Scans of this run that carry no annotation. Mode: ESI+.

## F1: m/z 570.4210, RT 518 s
{"mz_array": [102.067, 133.086, 144.078, 166.089, 177.113, 188.103, 210.114, 221.136, 383.346, 439.248, 551.447, 561.909, 562.412, 564.383, 564.882, 565.381, 568.479, 570.417], "intensity_array": [151, 457, 224, 245, 218, 216, 432, 189, 179, 218, 306, 225, 391, 999, 386, 162, 337, 372]}

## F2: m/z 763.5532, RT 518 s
{"mz_array": [104.107, 174.135, 184.073, 563.487, 759.600, 760.600, 761.465, 761.608, 763.552], "intensity_array": [73, 84, 73, 75, 77, 64, 154, 50, 999]}

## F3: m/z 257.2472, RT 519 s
{"mz_array": [103.077, 107.088, 121.100, 131.108, 139.109, 143.104, 145.119, 173.094, 177.162, 215.200, 219.206, 257.246], "intensity_array": [70, 98, 54, 62, 64, 59, 102, 66, 87, 85, 113, 999]}

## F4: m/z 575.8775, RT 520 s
{"mz_array": [133.087, 144.077, 177.109, 217.101, 298.165, 357.256, 439.253, 439.754, 564.379, 564.890, 572.898, 573.433, 573.900, 575.876], "intensity_array": [40, 61, 41, 52, 57, 73, 82, 68, 112, 63, 68, 999, 61, 440]}

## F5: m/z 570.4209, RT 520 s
{"mz_array": [124.079, 133.087, 177.111, 178.111, 221.134, 235.160, 271.262, 393.207, 437.262, 439.258, 551.448, 552.457, 561.909, 562.905, 564.392, 564.888, 565.880, 568.476], "intensity_array": [283, 579, 703, 330, 254, 320, 430, 325, 351, 273, 784, 475, 420, 296, 354, 540, 283, 999]}

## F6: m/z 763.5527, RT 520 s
{"mz_array": [184.072, 377.293, 759.605, 760.486, 760.593, 761.480, 761.603, 763.552], "intensity_array": [123, 49, 35, 45, 37, 137, 43, 999]}

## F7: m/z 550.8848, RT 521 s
{"mz_array": [133.085, 144.076, 166.092, 177.111, 221.136, 232.128, 243.145, 254.143, 265.165, 298.167, 414.762, 417.235, 539.893, 542.373, 542.874, 543.375, 548.410, 550.885], "intensity_array": [393, 159, 318, 404, 155, 220, 161, 179, 183, 285, 185, 557, 440, 678, 284, 162, 275, 999]}

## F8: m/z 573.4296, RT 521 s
{"mz_array": [133.085, 177.110, 199.119, 221.131, 273.273, 315.183, 439.250, 444.524, 562.895, 564.883, 569.401, 570.410, 571.343, 573.433], "intensity_array": [26, 48, 57, 32, 46, 45, 64, 30, 26, 50, 28, 40, 36, 999]}

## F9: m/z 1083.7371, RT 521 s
{"mz_array": [117.089, 133.087, 177.114, 322.071, 1078.794, 1079.789, 1080.799, 1081.652, 1081.800, 1083.736], "intensity_array": [47, 98, 44, 63, 94, 110, 83, 48, 70, 999]}

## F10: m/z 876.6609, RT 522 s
{"mz_array": [117.090, 133.086, 134.087, 177.112, 184.072, 859.645, 860.640, 876.663], "intensity_array": [74, 217, 114, 161, 162, 55, 49, 999]}

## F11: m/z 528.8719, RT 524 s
{"mz_array": [97.100, 133.086, 177.112, 210.116, 232.129, 254.141, 276.152, 384.235, 395.228, 437.235, 517.881, 518.386, 518.881, 520.356, 520.861, 521.367, 526.393, 528.871], "intensity_array": [206, 542, 603, 301, 424, 279, 287, 223, 546, 206, 294, 340, 272, 999, 578, 230, 203, 599]}

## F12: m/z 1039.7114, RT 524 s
{"mz_array": [177.112, 1002.389, 1034.750, 1035.760, 1036.763, 1037.760, 1039.710], "intensity_array": [58, 37, 51, 174, 82, 38, 999]}

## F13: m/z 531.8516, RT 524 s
{"mz_array": [133.087, 166.089, 177.109, 232.127, 295.293, 305.151, 395.228, 395.722, 396.229, 438.223, 481.256, 520.360, 520.862, 521.372, 525.292, 528.869, 529.404, 531.851], "intensity_array": [91, 112, 135, 103, 96, 79, 332, 126, 118, 89, 87, 134, 346, 165, 114, 192, 999, 930]}

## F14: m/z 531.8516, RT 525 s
{"mz_array": [166.090, 177.107, 188.107, 221.137, 232.129, 254.143, 305.163, 313.235, 335.248, 395.227, 395.740, 403.266, 520.860, 521.348, 528.871, 529.407, 530.321, 531.851], "intensity_array": [182, 136, 100, 89, 96, 93, 109, 78, 94, 252, 143, 74, 114, 106, 90, 999, 70, 565]}

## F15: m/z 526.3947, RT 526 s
{"mz_array": [95.082, 133.086, 188.099, 210.113, 221.136, 232.130, 243.146, 254.144, 315.289, 395.222, 449.383, 507.423, 508.424, 509.433, 517.889, 520.363, 520.860, 524.440], "intensity_array": [260, 638, 257, 257, 377, 272, 373, 288, 474, 537, 323, 641, 350, 272, 665, 999, 785, 552]}

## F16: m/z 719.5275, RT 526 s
{"mz_array": [184.073, 285.240, 369.215, 380.312, 381.324, 715.571, 716.578, 717.454, 717.584, 719.529], "intensity_array": [50, 21, 25, 27, 26, 42, 55, 39, 41, 999]}

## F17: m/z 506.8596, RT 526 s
{"mz_array": [133.086, 144.077, 166.090, 177.112, 188.102, 210.116, 232.126, 254.140, 349.183, 362.222, 370.748, 373.213, 481.263, 495.870, 496.378, 498.346, 498.851, 506.855], "intensity_array": [649, 263, 350, 999, 358, 368, 546, 354, 303, 475, 358, 674, 273, 293, 358, 942, 394, 780]}

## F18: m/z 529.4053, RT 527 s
{"mz_array": [133.085, 166.088, 177.114, 188.101, 395.723, 520.351, 526.443, 527.238, 529.407], "intensity_array": [29, 18, 25, 20, 26, 20, 25, 18, 999]}

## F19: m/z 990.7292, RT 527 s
{"mz_array": [131.068, 133.087, 177.116, 221.139, 973.697, 974.706, 990.730], "intensity_array": [85, 240, 184, 76, 61, 83, 999]}

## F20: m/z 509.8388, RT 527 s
{"mz_array": [133.087, 138.134, 177.113, 188.102, 210.118, 254.138, 257.248, 276.153, 283.179, 373.215, 373.716, 493.401, 498.349, 498.844, 499.858, 506.855, 507.866, 509.840], "intensity_array": [165, 86, 129, 103, 106, 89, 117, 92, 95, 220, 137, 117, 282, 188, 88, 137, 95, 999]}

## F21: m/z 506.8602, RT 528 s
{"mz_array": [97.102, 133.088, 166.089, 177.112, 188.100, 210.115, 221.138, 232.129, 243.153, 254.137, 315.288, 373.212, 373.710, 393.211, 498.344, 498.845, 499.358, 506.861], "intensity_array": [353, 464, 568, 625, 384, 477, 351, 563, 270, 314, 351, 859, 417, 277, 714, 456, 301, 999]}

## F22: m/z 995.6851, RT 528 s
{"mz_array": [133.085, 200.165, 990.730, 991.546, 991.730, 992.729, 993.722, 995.684], "intensity_array": [75, 57, 92, 39, 134, 158, 49, 999]}

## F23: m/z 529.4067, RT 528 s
{"mz_array": [232.129, 367.259, 384.726, 461.271, 505.259, 515.255, 518.230, 526.289, 529.407], "intensity_array": [37, 31, 26, 27, 30, 26, 28, 22, 999]}

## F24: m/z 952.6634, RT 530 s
{"mz_array": [133.085, 184.073, 200.162, 311.257, 333.240, 559.470, 609.454, 610.450, 947.707, 948.711, 949.718, 950.709, 950.940, 952.663], "intensity_array": [48, 49, 53, 34, 71, 35, 44, 56, 56, 101, 102, 36, 47, 999]}

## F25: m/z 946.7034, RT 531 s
{"mz_array": [95.089, 97.099, 111.116, 117.091, 123.116, 131.067, 133.085, 177.114, 221.142, 305.224, 333.249, 929.674, 930.666, 942.564, 946.701], "intensity_array": [99, 86, 139, 95, 49, 48, 250, 248, 78, 47, 104, 124, 64, 67, 999]}

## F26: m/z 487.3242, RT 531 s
{"mz_array": [133.088, 144.074, 166.089, 177.120, 232.123, 254.099, 254.139, 276.151, 315.226, 335.247, 351.698, 383.355, 476.332, 477.332, 481.264, 484.840, 485.380, 487.324], "intensity_array": [61, 113, 150, 63, 120, 86, 97, 110, 84, 108, 185, 67, 302, 100, 77, 101, 570, 999]}

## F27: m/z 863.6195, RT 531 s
{"mz_array": [156.138, 184.073, 200.164, 201.166, 846.585, 847.597, 860.668, 863.621], "intensity_array": [95, 177, 999, 166, 48, 42, 43, 367]}

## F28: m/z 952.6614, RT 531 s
{"mz_array": [147.120, 325.275, 333.241, 479.379, 609.454, 610.470, 947.697, 948.707, 952.662], "intensity_array": [60, 142, 56, 59, 50, 91, 92, 72, 999]}

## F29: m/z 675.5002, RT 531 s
{"mz_array": [672.485, 673.516, 675.502], "intensity_array": [49, 49, 999]}

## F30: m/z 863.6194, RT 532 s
{"mz_array": [133.089, 156.140, 184.073, 200.163, 201.166, 323.188, 846.608, 860.545, 860.661, 861.562, 861.659, 863.613], "intensity_array": [59, 106, 120, 999, 126, 62, 44, 48, 54, 70, 73, 395]}

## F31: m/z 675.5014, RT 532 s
{"mz_array": [671.550, 672.552, 673.197, 675.501], "intensity_array": [53, 69, 41, 999]}

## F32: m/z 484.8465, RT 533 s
{"mz_array": [166.087, 177.109, 254.097, 481.261], "intensity_array": [864, 909, 999, 808]}

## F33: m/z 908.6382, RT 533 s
{"mz_array": [111.120, 133.085, 145.060, 156.143, 178.115, 184.074, 200.163, 201.166, 903.671, 904.547, 904.681, 905.516, 905.691, 906.550, 906.700, 908.635], "intensity_array": [25, 55, 34, 37, 33, 46, 100, 50, 20, 21, 109, 27, 47, 22, 33, 999]}

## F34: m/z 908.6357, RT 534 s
{"mz_array": [117.091, 133.086, 184.073, 191.179, 200.163, 903.665, 904.560, 904.688, 905.581, 905.683, 906.705, 908.636], "intensity_array": [53, 62, 59, 39, 183, 44, 39, 127, 48, 128, 68, 999]}

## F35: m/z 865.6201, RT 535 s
{"mz_array": [133.083, 157.138, 164.119, 184.073, 185.075, 200.165, 301.207, 861.663, 863.606, 865.616], "intensity_array": [47, 51, 51, 108, 82, 176, 45, 96, 999, 472]}

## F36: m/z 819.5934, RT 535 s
{"mz_array": [156.137, 184.073, 200.165, 201.169, 202.166, 802.568, 816.519, 819.592], "intensity_array": [49, 118, 999, 120, 41, 72, 46, 288]}

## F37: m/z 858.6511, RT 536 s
{"mz_array": [97.103, 117.090, 131.070, 133.085, 177.114, 184.075, 196.073, 197.081, 200.162, 221.143, 841.616, 842.526, 842.617, 855.553, 856.576, 858.651], "intensity_array": [47, 76, 97, 386, 142, 407, 72, 51, 62, 55, 96, 57, 48, 42, 48, 999]}

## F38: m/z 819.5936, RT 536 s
{"mz_array": [156.139, 184.073, 200.165, 201.169, 802.564, 803.574, 816.627, 819.594], "intensity_array": [48, 110, 999, 91, 73, 46, 64, 260]}

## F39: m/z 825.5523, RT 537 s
{"mz_array": [179.114, 184.074, 200.169, 201.168, 313.273, 645.498, 821.594, 822.601, 823.524, 823.599, 825.551], "intensity_array": [70, 130, 193, 149, 91, 73, 278, 231, 125, 231, 999]}

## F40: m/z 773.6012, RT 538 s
{"mz_array": [116.070, 121.100, 149.095, 152.109, 184.072, 219.157, 265.253, 303.142, 380.315, 381.318, 439.390, 440.392, 609.451, 645.519, 727.560, 728.571, 771.580, 773.607], "intensity_array": [205, 60, 55, 65, 131, 78, 94, 59, 999, 333, 347, 60, 109, 65, 158, 98, 194, 987]}

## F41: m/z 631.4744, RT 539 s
{"mz_array": [204.088, 254.122, 629.410, 631.476], "intensity_array": [124, 34, 55, 999]}

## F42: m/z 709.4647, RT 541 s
{"mz_array": [184.074, 201.124, 288.194, 705.510, 706.451, 709.467], "intensity_array": [53, 41, 31, 34, 52, 999]}

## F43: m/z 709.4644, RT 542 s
{"mz_array": [151.154, 184.077, 186.123, 634.332, 667.411, 706.501, 707.535, 709.466], "intensity_array": [16, 16, 17, 15, 38, 20, 26, 999]}

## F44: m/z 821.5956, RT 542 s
{"mz_array": [121.061, 184.071, 200.162, 201.166, 202.071, 308.106, 423.340, 453.291, 563.368, 623.338, 802.535, 802.621, 817.633, 818.600, 819.586, 821.597], "intensity_array": [41, 294, 149, 62, 67, 58, 41, 40, 60, 47, 82, 41, 66, 65, 219, 999]}

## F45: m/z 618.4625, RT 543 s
{"mz_array": [393.971, 415.976, 540.008, 615.497, 618.463], "intensity_array": [284, 169, 257, 269, 999]}

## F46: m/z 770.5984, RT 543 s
{"mz_array": [116.069, 173.140, 184.073, 223.207, 265.255, 336.323, 380.319, 381.318, 439.387, 440.401, 605.491, 687.531, 727.562, 753.569, 754.568, 754.699, 755.591, 770.597], "intensity_array": [215, 144, 345, 159, 134, 140, 819, 258, 313, 198, 130, 129, 243, 151, 212, 134, 200, 999]}

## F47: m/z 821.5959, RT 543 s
{"mz_array": [115.078, 156.134, 161.123, 184.075, 200.164, 202.074, 217.142, 233.192, 817.644, 818.522, 818.655, 819.580, 821.597], "intensity_array": [34, 32, 38, 98, 144, 32, 48, 45, 67, 43, 45, 170, 999]}

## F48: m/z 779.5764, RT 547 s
{"mz_array": [313.276, 380.312, 381.319, 439.384, 497.306, 720.512, 775.540, 775.614, 776.538, 776.625, 777.567, 779.577], "intensity_array": [61, 117, 98, 83, 48, 60, 46, 86, 46, 101, 999, 263]}

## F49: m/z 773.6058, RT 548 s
{"mz_array": [116.070, 133.088, 184.074, 265.253, 315.292, 380.314, 381.319, 439.389, 440.391, 455.383, 565.445, 605.486, 687.529, 727.557, 755.591, 756.591, 771.059, 773.602], "intensity_array": [160, 107, 187, 189, 111, 999, 170, 189, 77, 210, 90, 130, 105, 252, 123, 113, 86, 871]}

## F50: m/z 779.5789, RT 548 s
{"mz_array": [184.074, 380.315, 381.314, 403.306, 775.619, 776.616, 777.571, 777.687, 779.582], "intensity_array": [42, 131, 71, 41, 74, 149, 999, 76, 174]}

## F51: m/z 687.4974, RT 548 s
{"mz_array": [282.256, 662.348, 687.501], "intensity_array": [60, 66, 999]}

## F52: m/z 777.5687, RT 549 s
{"mz_array": [116.069, 184.072, 200.163, 283.284, 354.334, 380.315, 381.316, 382.325, 439.389, 440.386, 456.378, 720.513, 728.556, 773.601, 774.603, 775.450, 775.616, 777.568], "intensity_array": [120, 62, 131, 46, 45, 268, 239, 74, 94, 75, 45, 41, 82, 173, 284, 40, 392, 999]}

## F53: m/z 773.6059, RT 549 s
{"mz_array": [116.069, 133.085, 181.092, 184.072, 200.163, 271.258, 380.315, 381.317, 439.390, 455.379, 505.403, 607.481, 646.523, 687.528, 755.586, 769.550, 771.593, 773.609], "intensity_array": [173, 119, 89, 73, 77, 67, 596, 155, 168, 92, 60, 62, 69, 123, 61, 64, 111, 999]}

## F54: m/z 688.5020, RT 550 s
{"mz_array": [145.097, 684.541, 686.462, 688.509], "intensity_array": [134, 201, 204, 999]}

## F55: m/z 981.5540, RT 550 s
{"mz_array": [131.084, 133.103, 233.153, 234.159, 239.178, 277.212, 333.239, 334.243, 359.258, 635.467, 679.327, 680.330, 681.336, 705.347, 706.343, 819.493, 978.562, 981.553], "intensity_array": [48, 45, 270, 110, 86, 45, 101, 47, 43, 58, 263, 143, 60, 102, 62, 44, 47, 999]}

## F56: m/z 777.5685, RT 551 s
{"mz_array": [111.114, 116.069, 145.100, 184.072, 200.162, 205.141, 351.202, 380.313, 381.320, 439.393, 441.400, 556.294, 565.457, 720.521, 773.605, 774.603, 775.620, 777.568], "intensity_array": [77, 143, 66, 155, 75, 64, 67, 283, 87, 187, 63, 72, 58, 75, 206, 181, 571, 999]}

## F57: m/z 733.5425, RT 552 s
{"mz_array": [191.132, 200.163, 387.235, 521.726, 622.424, 729.584, 730.592, 730.968, 731.530, 731.593, 733.542], "intensity_array": [47, 63, 46, 116, 70, 42, 45, 75, 127, 52, 999]}

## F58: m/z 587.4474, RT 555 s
{"mz_array": [105.068, 145.102, 301.205, 445.278, 585.414, 587.450], "intensity_array": [58, 56, 54, 62, 212, 999]}

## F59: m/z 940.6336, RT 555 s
{"mz_array": [233.153, 234.155, 277.179, 278.183, 314.274, 940.634], "intensity_array": [999, 189, 362, 67, 85, 262]}

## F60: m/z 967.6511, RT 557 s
{"mz_array": [216.142, 217.143, 218.137, 967.652], "intensity_array": [999, 186, 45, 161]}

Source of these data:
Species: Cyanobacteria
MS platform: maXis
Data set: Cyanobacteria Plate 32 33 34
Tags: cyanobacterial extracts
